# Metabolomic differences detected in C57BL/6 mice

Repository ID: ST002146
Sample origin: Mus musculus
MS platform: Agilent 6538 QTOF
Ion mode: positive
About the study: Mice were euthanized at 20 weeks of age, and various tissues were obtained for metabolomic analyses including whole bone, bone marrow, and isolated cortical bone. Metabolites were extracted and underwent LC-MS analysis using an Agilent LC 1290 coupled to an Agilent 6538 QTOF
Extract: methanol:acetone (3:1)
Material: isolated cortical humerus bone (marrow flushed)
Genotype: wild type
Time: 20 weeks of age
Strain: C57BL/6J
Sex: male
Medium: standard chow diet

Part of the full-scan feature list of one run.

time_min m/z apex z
4.93 122.923 4.5e4 -
4.93 112.895 2.7e4 -
4.93 274.870 2.2e4 -
4.96 108.077 1.5e4 -
5.00 104.104 3.2e6 1
5.00 207.982 7.6e4 -
5.00 188.065 6.0e4 -
5.00 206.170 3.2e4 -
5.00 250.196 3.0e4 -
5.00 139.121 2.6e4 1
5.00 204.118 2.1e4 -
5.00 160.127 1.9e4 1
5.00 141.134 1.6e4 -
5.00 146.056 1.5e4 -
5.02 162.109 3.3e5 1
5.02 192.010 9.7e4 1
5.02 200.064 3.9e4 1
5.02 345.061 3.5e4 1
5.02 222.164 2.0e4 -
5.05 192.121 8.0e4 -
5.05 323.077 4.0e4 -
5.05 294.221 3.0e4 1
5.05 267.107 2.4e4 1
5.07 170.028 2.2e5 1
5.07 114.062 1.4e5 -
5.07 825.371 4.9e4 1
5.07 184.089 4.7e4 -
5.07 432.166 3.2e4 -
5.07 694.301 2.7e4 1
5.07 454.150 2.5e4 1
5.07 251.132 2.2e4 -
5.07 301.097 2.1e4 -
5.07 563.234 1.9e4 -
5.07 329.087 1.5e4 -
5.07 716.283 1.4e4 -
5.09 154.056 3.6e5 1
5.09 136.045 2.2e5 -
5.09 263.143 1.7e5 -
5.09 285.124 1.6e5 1
5.09 416.193 6.3e4 1
